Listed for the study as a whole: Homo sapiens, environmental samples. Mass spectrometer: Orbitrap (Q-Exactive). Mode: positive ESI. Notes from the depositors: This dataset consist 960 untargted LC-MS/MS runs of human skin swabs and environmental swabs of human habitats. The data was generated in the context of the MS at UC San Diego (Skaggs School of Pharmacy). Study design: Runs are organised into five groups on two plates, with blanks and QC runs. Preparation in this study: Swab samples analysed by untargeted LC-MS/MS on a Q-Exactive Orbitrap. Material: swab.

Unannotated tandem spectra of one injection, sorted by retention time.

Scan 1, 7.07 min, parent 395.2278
	367.2026(22)
	351.1874(21)
	350.2441(22)
	349.2401(100)
	349.1942(59)
	333.1786(25)
	332.1848(12)
	331.1770(66)
	303.2313(16)
	209.0850(19)
	189.0052(55)
	177.0078(38)
	174.9923(39)
	173.0130(37)
	158.9971(24)
	145.0172(12)
	131.0015(12)
	116.9729(18)

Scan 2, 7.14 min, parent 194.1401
	194.1429(80)
	177.1134(62)
	153.1134(57)
	152.1201(27)
	151.0997(31)
	150.1045(26)
	150.0663(26)
	149.0822(60)
	138.1023(31)
	136.0868(85)
	112.0873(100)
	111.0920(66)
	110.0717(63)
	109.0764(32)
	98.0717(28)
	97.0765(41)
	85.0766(50)
	83.0609(22)

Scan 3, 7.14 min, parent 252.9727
	247.9674(16)
	231.9548(5)
	229.9606(21)
	224.0942(6)
	212.0971(7)
	135.9722(9)
	133.9747(42)
	124.0879(3)
	117.9611(21)
	115.9643(100)
	110.0725(7)
	109.1027(4)
	97.0774(4)
	95.0866(3)
	81.0710(3)

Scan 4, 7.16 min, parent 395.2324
	351.1885(29)
	350.1955(15)
	349.2403(100)
	349.1939(64)
	331.1781(71)
	313.1727(27)
	303.2340(34)
	203.0242(30)
	189.0062(78)
	177.0083(28)
	176.9868(14)
	174.9922(60)
	173.0129(40)
	158.9968(41)
	145.0173(27)
	131.0013(16)
	116.9728(25)
	112.0878(15)

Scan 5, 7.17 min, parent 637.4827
	620.4739(50)
	619.4722(100)
	564.4246(15)
	563.4079(21)
	451.2899(10)
	433.2809(17)
	405.3063(15)
	395.2291(10)
	377.2185(14)
	349.2210(16)
	295.1706(25)
	293.1566(6)
	273.1890(12)
	237.1153(6)
	233.1900(63)
	219.1050(12)
	191.1091(11)
	177.1301(22)

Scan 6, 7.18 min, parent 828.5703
	579.3872(18)
	434.3009(37)
	433.2986(100)
	409.1773(16)
	379.2509(41)
	325.0826(24)
	293.1464(16)
	283.0892(15)
	281.1095(19)
	267.0942(17)
	254.9628(21)
	229.0011(75)
	217.2011(15)
	214.9888(31)
	213.0059(25)
	209.0509(17)
	147.1200(41)
	91.0579(25)

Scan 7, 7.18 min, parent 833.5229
	833.5237(100)
	741.5402(4)
	563.5140(7)
	535.4803(6)
	143.1070(4)
	95.0867(7)

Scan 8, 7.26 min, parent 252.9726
	249.9679(4)
	247.9713(15)
	231.9553(4)
	231.0340(3)
	229.9569(27)
	224.0930(3)
	212.0959(8)
	197.1195(3)
	196.0625(3)
	171.0683(4)
	135.9718(10)
	133.9747(39)
	117.9597(27)
	116.9736(7)
	115.9643(100)
	111.0927(5)
	110.0731(7)
	97.0776(10)

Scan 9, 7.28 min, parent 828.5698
	579.3874(14)
	434.2999(35)
	433.2978(100)
	379.2513(19)
	339.0989(11)
	325.0832(17)
	293.1469(15)
	281.1094(14)
	267.0945(13)
	254.9662(14)
	247.0152(16)
	229.0015(51)
	214.9857(20)
	213.0101(15)
	209.0482(20)
	147.1199(35)
	105.0743(10)
	91.0588(14)

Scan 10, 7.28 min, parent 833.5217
	833.5235(100)
	737.5493(4)
	708.3362(3)
	553.5161(3)
	534.3340(4)
	454.7287(4)
	132.8871(3)
	106.9358(3)
	91.0587(4)
	85.0770(4)
	81.0709(3)

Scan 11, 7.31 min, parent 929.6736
	929.6697(100)
	802.1505(5)
	652.0898(4)
	490.2489(4)
	271.9696(4)
	138.1816(3)
	94.8957(3)

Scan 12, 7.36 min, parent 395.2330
	350.2451(29)
	350.2008(11)
	349.2409(100)
	349.1939(44)
	333.1774(27)
	331.1841(60)
	313.1710(23)
	303.2353(30)
	209.0851(11)
	203.0235(13)
	191.0027(10)
	189.0083(47)
	177.0076(27)
	175.0075(10)
	174.9923(31)
	173.0131(32)
	158.9968(9)
	116.9734(13)

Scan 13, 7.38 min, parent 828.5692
	579.3865(19)
	434.3000(44)
	433.2974(100)
	409.1793(19)
	379.2516(35)
	325.0829(16)
	293.1469(16)
	281.1106(22)
	254.9668(16)
	247.0158(18)
	232.9994(13)
	231.2161(11)
	229.0011(67)
	214.9888(15)
	213.0099(25)
	209.0512(18)
	147.1199(47)
	91.0588(22)

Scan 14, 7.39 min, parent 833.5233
	833.5236(100)
	522.0800(3)
	186.9913(2)
	141.0984(2)
	96.0430(2)

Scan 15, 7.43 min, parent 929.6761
	929.6716(100)
	766.0681(3)
	345.8001(2)
	260.2911(2)
	245.8945(2)
	244.0500(3)

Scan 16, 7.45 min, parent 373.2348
	373.2364(34)
	329.2482(4)
	328.2307(25)
	327.2264(100)
	251.0401(4)
	207.8247(4)
	197.1499(3)
	197.0857(4)
	158.9657(6)
	147.0673(3)
	136.0869(3)
	112.0882(4)
	110.0721(5)
	99.9532(3)
	90.9781(82)
	87.0929(3)
	84.9514(3)

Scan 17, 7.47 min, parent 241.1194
	241.1199(46)
	220.1192(59)
	214.1123(11)
	202.1087(100)
	201.1024(20)
	200.0925(44)
	187.0999(10)
	186.2240(11)
	179.0951(23)
	173.0841(13)
	161.0821(87)
	160.0754(10)
	159.0684(27)
	158.9666(12)
	142.1607(14)
	134.0721(9)
	122.0728(13)
	120.0572(13)

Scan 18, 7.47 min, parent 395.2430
	395.2404(100)
	379.3183(7)
	350.2411(6)
	349.2411(39)
	349.1946(14)
	332.1867(3)
	331.1838(14)
	313.1738(3)
	303.2334(12)
	189.0078(11)
	187.0279(3)
	173.0126(3)
	158.9646(3)
	128.0833(3)
	112.0881(4)
	110.0724(3)
	107.9685(6)
	90.9779(6)

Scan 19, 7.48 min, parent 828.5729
	579.3897(17)
	434.3083(42)
	433.2986(100)
	409.1767(15)
	380.2603(16)
	379.2512(32)
	325.0825(18)
	268.9814(15)
	247.0158(16)
	240.9867(15)
	229.0018(63)
	217.2003(13)
	214.9852(28)
	213.0094(22)
	209.0512(20)
	197.0139(19)
	147.1218(42)
	91.0588(26)

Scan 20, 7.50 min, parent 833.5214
	833.5226(100)
	563.5096(4)
	236.7632(4)
	185.8808(3)

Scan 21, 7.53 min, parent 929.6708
	929.6711(100)
	646.9420(3)
	626.5942(3)
	131.0351(3)

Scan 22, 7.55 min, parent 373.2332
	364.8925(3)
	328.2304(22)
	327.2263(100)
	327.1913(7)
	112.0885(3)
	110.0725(4)
	90.9771(81)

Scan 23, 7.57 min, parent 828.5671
	579.3848(18)
	434.2993(34)
	433.2990(100)
	379.2574(21)
	325.0828(17)
	283.0892(14)
	281.1086(12)
	267.0936(15)
	254.9670(17)
	247.0154(15)
	233.0004(15)
	229.0015(61)
	214.9888(24)
	213.0099(22)
	209.0508(18)
	197.0138(8)
	147.1202(32)
	91.0586(19)

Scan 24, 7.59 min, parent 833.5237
	833.5214(100)
	395.1103(3)
	297.8314(3)
	242.2508(3)
	168.0220(3)

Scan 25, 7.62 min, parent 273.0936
	273.0940(100)
	233.0796(8)
	232.0717(6)
	230.1435(8)
	176.0070(22)
	174.0086(38)
	167.0063(19)
	165.0083(43)
	163.0994(6)
	150.1045(11)
	148.9981(7)
	146.9996(17)
	136.0878(3)
	124.0887(6)
	122.0722(3)
	112.0882(6)
	110.0728(9)
	109.0772(3)

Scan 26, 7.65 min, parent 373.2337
	373.2364(23)
	328.2305(24)
	328.1973(4)
	327.2268(100)
	327.1919(7)
	90.9771(69)

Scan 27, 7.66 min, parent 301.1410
	261.1847(100)
	261.1641(16)
	261.1486(15)
	231.1399(23)
	211.1289(21)
	201.0040(16)
	171.9469(14)
	163.1001(17)
	148.0880(20)
	136.0888(22)
	134.0725(17)
	112.0880(42)
	110.0723(47)
	109.0773(20)
	107.0228(30)
	90.9776(18)
	85.0774(17)
	80.9488(19)

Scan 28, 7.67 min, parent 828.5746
	579.3921(21)
	434.2996(37)
	433.2972(100)
	409.1749(12)
	379.2502(31)
	325.0823(16)
	293.1463(13)
	283.0884(13)
	267.0932(15)
	254.9663(15)
	247.0161(18)
	240.9855(12)
	229.0017(59)
	214.9893(18)
	213.0090(13)
	209.0500(19)
	147.1200(34)
	91.0587(18)

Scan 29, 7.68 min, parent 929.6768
	929.6714(100)
	506.3204(3)
	310.9137(3)
	131.0351(2)
	117.0004(2)
	106.0579(2)

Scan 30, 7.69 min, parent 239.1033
	220.1189(68)
	214.1115(16)
	202.1090(100)
	200.0921(58)
	186.2240(25)
	179.0945(21)
	173.0835(11)
	165.0102(14)
	161.0821(71)
	160.0757(12)
	159.0666(32)
	158.9659(15)
	142.1588(46)
	134.0724(14)
	120.0571(13)
	110.0724(14)
	97.0772(11)
	95.0614(11)
